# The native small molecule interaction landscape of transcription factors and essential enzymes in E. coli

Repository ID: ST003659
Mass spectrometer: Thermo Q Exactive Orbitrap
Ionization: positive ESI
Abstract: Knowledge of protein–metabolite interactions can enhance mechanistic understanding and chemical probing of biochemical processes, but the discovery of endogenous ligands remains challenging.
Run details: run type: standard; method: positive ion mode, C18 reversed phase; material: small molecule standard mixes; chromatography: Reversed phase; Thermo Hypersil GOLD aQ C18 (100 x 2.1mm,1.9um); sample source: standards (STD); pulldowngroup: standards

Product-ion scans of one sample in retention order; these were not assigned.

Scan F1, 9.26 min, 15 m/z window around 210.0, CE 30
strong (>30%): 80.948 171.014 186.969 201.024 202.964
medium (5-30%): 57.071 61.011 69.070 81.070 95.050 95.086 109.102 141.000 149.023 156.998 158.027 160.917 163.977 174.932 177.956 187.009 188.948 191.142 191.972 192.962 202.025 209.116 209.153

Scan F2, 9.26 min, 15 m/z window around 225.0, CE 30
strong (>30%): 90.977 93.070 95.050 185.029 201.024 215.040 224.128
medium (5-30%): 53.039 55.055 57.071 69.071 79.055 81.070 83.086 95.086 109.101 121.065 121.101 141.000 159.013 165.054 171.014 187.009 192.962 216.041 217.019 219.046 225.043

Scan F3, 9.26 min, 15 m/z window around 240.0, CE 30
strong (>30%): 58.066 237.079
medium (5-30%): 51.941 57.071 67.055 69.070 71.086 73.047 81.070 83.086 89.060 91.058 93.037 95.086 107.053 109.101 121.101 123.117 201.024 218.869 220.884 223.063 226.893 231.034 235.168 237.146 238.080 239.072

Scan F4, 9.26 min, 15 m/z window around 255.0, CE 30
strong (>30%): 57.071 80.948 81.070 90.977 95.086 215.039 218.868 245.050 249.184
medium (5-30%): 51.941 55.055 67.055 69.070 71.050 71.086 83.086 88.076 93.070 98.985 109.101 121.101 185.030 209.117 233.153 250.189 251.127 253.142 255.157

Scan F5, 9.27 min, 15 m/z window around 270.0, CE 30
strong (>30%): 51.941 57.071 69.071 71.086 81.070 83.086 88.076 95.086 106.087 218.868 219.875 220.884 236.878
medium (5-30%): 55.055 67.055 67.936 70.066 72.938 85.102 90.977 93.070 97.102 109.102 121.101 123.081 208.884 256.263 267.120

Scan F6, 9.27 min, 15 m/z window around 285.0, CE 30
strong (>30%): 51.941 57.071 95.086 102.948 208.883 218.868 220.884 236.878 282.278 284.294
medium (5-30%): 55.055 67.055 69.071 71.086 72.938 81.070 83.086 84.938 88.076 97.101 109.101 149.023 219.873 221.884 226.894 242.247 281.295 283.259

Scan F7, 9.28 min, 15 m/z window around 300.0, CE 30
strong (>30%): 51.941 57.071 81.071 90.977 95.086 218.868 219.872 220.884 236.878
medium (5-30%): 55.055 64.978 67.055 69.071 71.086 80.948 83.086 88.076 109.102 149.023 208.883 226.894 254.889 268.904 276.873 282.279 295.116 297.131 299.062

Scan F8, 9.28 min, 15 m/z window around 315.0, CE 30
strong (>30%): 57.071 71.086 93.037 95.086 209.117 237.112 309.203 313.274
medium (5-30%): 51.941 55.055 57.034 67.055 69.071 77.042 80.948 81.070 83.086 85.102 91.058 97.102 109.102 123.117 218.868 220.885 255.123 310.309 311.098 314.277

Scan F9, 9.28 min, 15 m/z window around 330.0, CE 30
strong (>30%): 93.037 325.292
medium (5-30%): 51.941 57.071 67.055 69.070 71.086 75.027 80.948 81.070 83.086 95.086 98.984 109.101 218.868 239.237 313.273 326.295 327.078 328.338 330.337
weak (<5%): 64.978 85.102 89.060 90.977 97.065 97.102 220.884

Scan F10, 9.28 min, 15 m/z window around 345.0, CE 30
strong (>30%): 57.071 77.042 91.058 93.037 329.323 341.305
medium (5-30%): 55.055 58.066 59.032 61.011 67.055 69.071 71.086 73.047 75.027 79.022 80.948 81.070 83.086 85.102 95.086 97.101 105.073 109.102 330.326 342.264 342.308 343.339

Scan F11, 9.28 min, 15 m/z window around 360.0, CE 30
strong (>30%): 353.266
medium (5-30%): 55.055 57.071 64.978 69.070 71.086 80.948 81.070 83.086 85.102 90.977 93.037 95.086 97.101 109.101 123.117 266.982 267.267 341.305 354.269 355.277 358.367
weak (<5%): 67.055 75.027 82.945 107.052 111.117 323.276

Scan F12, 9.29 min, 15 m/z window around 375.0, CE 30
strong (>30%): 57.071 64.978 69.071 71.086 75.027 77.042 80.948 81.070 82.945 89.060 90.977 91.058 93.037 95.086 109.101 195.122 357.353 369.298
medium (5-30%): 55.055 67.055 88.076 97.102 107.086 121.101 159.011 355.071 368.426 369.189

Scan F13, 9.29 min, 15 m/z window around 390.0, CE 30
strong (>30%): 149.023 197.201
medium (5-30%): 55.055 57.071 64.978 69.071 71.086 80.948 81.070 82.945 83.086 89.060 90.977 93.070 95.086 97.065 97.101 109.101 121.101 123.081 123.117 133.086 150.027 167.034 181.071 195.122 377.357 385.294

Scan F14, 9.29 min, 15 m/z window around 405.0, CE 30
strong (>30%): 64.978 69.071 80.948 90.977 107.053 399.302 399.355
medium (5-30%): 51.941 55.055 57.071 71.086 81.070 82.945 83.086 89.060 91.761 95.086 97.102 101.060 109.101 123.042 123.081 123.117 147.065 195.123 239.150 255.194 400.352

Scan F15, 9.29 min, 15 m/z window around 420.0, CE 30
strong (>30%): 57.071 71.086 80.948 85.102 119.086 149.023 237.079
medium (5-30%): 64.978 69.070 81.070 82.945 83.086 89.060 90.977 93.037 95.086 109.102 120.089 127.148 133.086 167.033 239.149 253.042 413.267 413.321 414.269 415.213 417.342

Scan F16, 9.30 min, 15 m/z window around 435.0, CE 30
strong (>30%): 57.071 64.978 80.949 82.945 89.060 90.977 133.086 158.965 226.952 237.078 239.149 429.319
medium (5-30%): 51.941 55.055 69.070 71.086 74.097 81.071 83.086 91.761 95.086 97.065 109.101 123.042 238.077 313.275 321.816 421.349

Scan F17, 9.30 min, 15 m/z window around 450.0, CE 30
strong (>30%): 57.071 59.061 64.978 69.071 71.086 74.097 80.948 82.946 89.060 90.977 95.086 109.101 133.086 149.023 239.149 428.134 443.333
medium (5-30%): 55.055 83.086 91.058 123.042 123.117 321.816 422.802 439.841 444.337 445.160 447.348

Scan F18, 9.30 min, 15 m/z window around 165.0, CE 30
strong (>30%): 132.959 163.112
medium (5-30%): 51.940 72.045 72.938 81.070 89.071 90.948 93.070 104.964 107.086 109.065 114.948 116.966 119.951 122.974 123.081 130.982 134.072 150.969 153.091 157.018 158.017 158.154 159.013 163.039 163.977 164.116

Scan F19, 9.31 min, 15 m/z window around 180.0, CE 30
strong (>30%): 116.966 130.982 159.013
medium (5-30%): 51.941 67.936 73.029 81.070 83.930 88.022 95.086 102.948 114.948 119.951 121.101 123.080 132.102 132.959 137.096 144.997 149.023 156.997 160.014 161.009 163.977 172.993 173.078 177.956 178.107

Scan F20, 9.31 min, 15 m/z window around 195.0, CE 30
strong (>30%): 69.071 74.097 156.998 187.009
medium (5-30%): 55.055 57.071 67.055 80.948 81.070 83.086 89.060 93.070 95.049 95.086 100.076 107.086 109.101 111.117 121.101 123.081 132.102 135.117 137.096 139.112 172.993 191.085 191.143 195.174

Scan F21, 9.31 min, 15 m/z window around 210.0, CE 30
strong (>30%): 171.014 186.969 201.024 202.964
medium (5-30%): 51.941 57.071 61.011 62.019 80.948 81.070 95.050 95.086 107.086 141.000 149.023 156.998 158.027 160.917 174.932 175.903 177.957 187.009 188.948 191.973 192.962 202.025 209.117 209.153

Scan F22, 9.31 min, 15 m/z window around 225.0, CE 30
strong (>30%): 90.977 93.070 95.050 185.030 201.024 215.040 224.128
medium (5-30%): 53.039 55.055 57.071 67.055 69.071 79.055 81.070 95.086 109.101 121.065 121.101 123.080 141.000 159.013 165.055 171.014 187.009 192.962 217.019 219.046 225.042

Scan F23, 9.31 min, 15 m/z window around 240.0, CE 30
strong (>30%): 58.066 237.079
medium (5-30%): 55.055 57.071 67.055 69.070 71.086 73.047 81.070 83.086 89.060 91.058 93.037 95.086 107.053 109.101 121.101 123.117 171.014 201.024 218.868 223.063 226.893 231.035 235.169 237.147 238.080 239.073

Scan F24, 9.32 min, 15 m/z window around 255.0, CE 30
strong (>30%): 57.071 80.948 81.070 95.086 215.040 218.868 245.051 249.184
medium (5-30%): 51.941 55.055 67.055 69.071 71.086 83.086 88.076 90.977 98.984 109.101 121.101 123.117 185.029 209.117 233.153 250.189 251.126 253.105 253.140 255.155

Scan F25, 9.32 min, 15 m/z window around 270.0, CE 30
strong (>30%): 51.941 57.071 71.086 81.070 83.086 88.076 95.086 106.086 218.868 220.884 236.879
medium (5-30%): 55.055 67.055 67.936 69.070 70.066 72.938 85.102 90.977 97.102 109.101 121.101 123.117 208.883 219.873 221.884 256.261 265.180

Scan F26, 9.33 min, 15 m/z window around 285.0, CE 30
strong (>30%): 51.941 57.071 69.071 81.070 95.086 102.948 208.883 218.868 220.884 281.295 282.278 284.294
medium (5-30%): 55.055 67.055 67.935 71.086 72.938 83.086 84.938 88.076 97.102 109.101 149.023 221.884 226.894 236.879 248.878 283.256

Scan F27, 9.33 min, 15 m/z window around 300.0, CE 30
strong (>30%): 57.071 80.948 90.977 218.868 220.884 226.893 236.879
medium (5-30%): 51.941 64.978 67.055 69.070 71.086 81.070 83.086 88.076 95.086 107.085 109.101 121.101 149.023 208.883 219.870 254.888 268.904 282.280 293.173 295.115 299.062

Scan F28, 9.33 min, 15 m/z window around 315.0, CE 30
strong (>30%): 57.071 209.117 237.111 309.202 310.308 313.273
medium (5-30%): 57.034 67.055 69.071 71.086 77.042 80.948 81.070 83.086 85.102 91.058 93.037 95.086 109.101 200.897 218.869 220.884 225.043 255.123 309.325 311.098 311.184 314.276

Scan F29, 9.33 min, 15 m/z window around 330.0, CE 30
strong (>30%): 93.037 325.292
medium (5-30%): 57.071 64.978 67.055 69.070 71.086 75.027 80.948 81.071 83.086 85.102 95.086 98.985 109.101 218.868 313.274 326.296 327.078 330.337
weak (<5%): 51.941 89.060 94.037 123.117 220.884 237.113 328.081 328.339

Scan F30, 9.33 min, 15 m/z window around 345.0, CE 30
strong (>30%): 57.071 77.042 91.058 93.037 329.323 341.305
medium (5-30%): 58.066 59.032 61.011 67.055 69.071 71.086 73.047 75.027 79.022 80.948 81.070 83.086 85.102 95.086 97.101 105.073 109.101 123.117 330.326 342.264 342.308 343.339

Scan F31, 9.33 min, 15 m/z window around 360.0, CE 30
strong (>30%): 353.266
medium (5-30%): 57.071 64.978 67.055 69.070 71.086 80.948 81.070 83.086 85.102 90.977 93.037 95.086 109.101 123.117 158.964 226.951 266.982 267.268 323.276 341.304 342.308 354.269 355.277 358.368
weak (<5%): 55.055 75.026 107.052

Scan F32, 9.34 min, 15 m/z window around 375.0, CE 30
strong (>30%): 55.055 57.070 64.978 69.071 71.086 75.027 80.948 81.070 89.060 90.977 91.058 93.037 95.086 109.101 167.056 195.122 368.427
medium (5-30%): 67.055 77.042 82.945 85.102 88.076 107.086 123.042 133.086 147.065 357.355 368.334

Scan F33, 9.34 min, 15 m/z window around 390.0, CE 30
strong (>30%): 149.023 197.201
medium (5-30%): 55.055 57.071 64.978 67.055 69.071 71.086 80.948 81.070 82.945 83.086 89.060 90.977 93.037 95.086 97.102 107.086 109.102 133.086 150.027 167.034 181.071 195.123 198.186 377.355 378.357 385.293

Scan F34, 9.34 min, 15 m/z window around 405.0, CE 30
strong (>30%): 64.978 80.948 90.977 107.052 399.303 399.348
medium (5-30%): 51.941 55.055 57.071 69.071 71.086 81.070 82.946 83.086 89.060 93.037 95.086 109.102 121.101 123.117 129.055 137.096 147.065 195.123 219.876 270.121 400.307 400.353

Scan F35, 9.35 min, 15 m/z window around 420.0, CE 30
strong (>30%): 57.071 71.086 80.948 85.102 119.086 149.023 237.079
medium (5-30%): 64.978 81.070 82.946 83.086 89.060 90.977 95.086 97.065 107.053 109.102 120.089 123.042 127.148 133.086 150.026 238.081 239.149 413.267 413.320 414.269 417.344

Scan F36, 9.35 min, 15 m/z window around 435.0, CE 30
strong (>30%): 64.978 80.948 82.945 89.060 90.977 95.086 109.101 133.086 226.952 237.079 239.149 429.318
medium (5-30%): 57.071 67.055 69.071 71.086 81.070 83.086 98.985 107.086 119.086 123.042 123.117 158.964 219.877 421.353 429.265 430.322

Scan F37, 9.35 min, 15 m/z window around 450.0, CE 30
strong (>30%): 57.071 59.061 64.978 71.086 80.948 81.070 82.945 85.102 89.060 90.977 91.058 109.101 133.086 149.023 239.148 271.060 428.133 443.332
medium (5-30%): 55.055 69.071 74.097 83.086 95.086 119.086 167.055 321.819 444.337 445.158

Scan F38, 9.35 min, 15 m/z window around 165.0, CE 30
strong (>30%): 132.959 157.018 158.017 163.112
medium (5-30%): 51.941 67.936 72.045 72.938 81.070 89.071 90.948 96.938 104.964 107.086 109.065 114.948 116.966 119.951 122.974 123.081 130.982 134.073 137.060 146.975 158.154 159.013 163.039 163.977

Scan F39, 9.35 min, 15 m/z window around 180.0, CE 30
strong (>30%): 116.966 159.013
medium (5-30%): 51.941 67.936 73.029 80.946 81.070 95.086 102.948 105.034 119.951 121.101 123.081 130.982 131.953 132.102 132.959 144.997 149.023 156.997 160.014 161.010 163.977 172.993 173.078 177.956 178.107 180.101

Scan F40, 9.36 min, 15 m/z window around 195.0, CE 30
strong (>30%): 69.071 74.097 139.112 156.998 187.009
medium (5-30%): 55.055 57.071 67.055 80.948 81.070 83.086 89.060 93.070 95.050 95.086 100.076 107.086 109.102 111.117 121.102 123.080 132.102 135.117 137.096 172.993 191.142 195.101 195.174

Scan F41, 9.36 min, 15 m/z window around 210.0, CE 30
strong (>30%): 171.014 186.969 187.009 201.024 202.964
medium (5-30%): 57.071 61.011 69.071 80.948 81.070 90.977 95.049 95.086 107.086 141.000 149.023 156.998 158.027 160.917 174.933 177.956 188.948 191.143 191.972 192.962 202.024 209.117 209.154

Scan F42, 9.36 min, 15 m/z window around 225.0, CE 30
strong (>30%): 90.977 185.030 201.024 215.040 224.128
medium (5-30%): 53.039 57.071 69.071 79.055 81.070 83.086 93.037 93.070 95.050 95.086 109.101 121.065 121.101 123.080 141.000 159.013 165.054 171.014 187.009 216.040 217.019 219.046 225.043

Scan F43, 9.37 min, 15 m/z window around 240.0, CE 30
strong (>30%): 58.066 237.079
medium (5-30%): 57.071 67.055 69.071 71.086 73.047 81.070 83.086 89.060 90.977 91.058 95.086 107.053 107.086 109.101 121.101 123.117 171.013 201.024 218.868 223.064 226.893 231.035 235.169 237.147 238.080 239.073

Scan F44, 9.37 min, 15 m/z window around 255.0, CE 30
strong (>30%): 57.071 81.070 95.086 98.984 215.040 245.051 249.184
medium (5-30%): 51.941 55.055 67.055 69.071 71.086 80.948 83.086 85.065 90.977 93.070 97.102 107.086 109.101 185.030 209.117 218.867 220.884 233.154 250.188 251.126 253.140

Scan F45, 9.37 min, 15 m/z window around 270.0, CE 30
strong (>30%): 51.941 57.071 69.071 71.086 81.070 88.076 95.086 106.087 218.869 219.875 220.884 236.878
medium (5-30%): 55.055 67.055 67.936 70.066 72.938 83.086 85.102 97.102 107.086 109.102 123.080 123.117 208.883 256.264 265.179 267.120

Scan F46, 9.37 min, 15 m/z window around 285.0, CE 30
strong (>30%): 220.884 281.295 282.278
medium (5-30%): 51.941 55.055 57.071 67.055 67.936 69.071 71.086 72.938 81.070 83.086 84.938 88.076 95.086 102.948 109.101 149.023 208.883 218.868 219.872 221.884 226.894 236.878 242.248 283.286 284.295

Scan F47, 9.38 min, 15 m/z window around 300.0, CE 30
strong (>30%): 57.071 80.948 90.977 218.868 220.885 236.878 282.279
medium (5-30%): 51.941 64.978 67.055 69.071 71.086 81.070 83.086 88.076 95.086 109.102 121.101 123.117 149.023 208.883 219.872 226.895 254.889 268.904 295.115 297.130 299.060

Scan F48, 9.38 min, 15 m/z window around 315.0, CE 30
strong (>30%): 57.071 309.326 310.309 313.273
medium (5-30%): 51.941 57.034 67.055 69.070 71.086 77.042 80.949 81.070 83.086 85.102 91.058 93.037 95.086 109.102 209.117 218.869 220.885 225.043 237.112 255.122 309.203 311.098 311.313 314.276

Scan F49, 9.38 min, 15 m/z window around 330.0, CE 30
strong (>30%): 93.037 325.293
medium (5-30%): 57.071 64.978 69.071 71.086 75.027 80.948 81.070 83.086 95.086 98.985 109.102 218.869 220.884 310.310 313.273 326.295 327.077 330.336
weak (<5%): 55.055 67.055 82.945 85.102 89.060 94.037 97.102 239.236

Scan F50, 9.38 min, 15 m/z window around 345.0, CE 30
strong (>30%): 57.071 71.086 77.042 91.058 93.037 329.323 330.326 341.305
medium (5-30%): 55.055 57.034 58.066 61.011 67.055 69.071 75.027 79.022 80.948 81.070 83.086 85.102 95.086 97.102 105.073 109.102 111.117 342.264 342.308 343.340

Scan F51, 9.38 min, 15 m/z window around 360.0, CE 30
strong (>30%): 353.266
medium (5-30%): 55.055 57.071 64.978 67.055 69.070 71.086 75.027 80.948 81.070 83.086 85.102 90.977 93.037 95.086 97.101 107.052 109.101 123.117 158.964 226.951 266.982 267.268 323.276 341.304 354.269 355.279 358.369
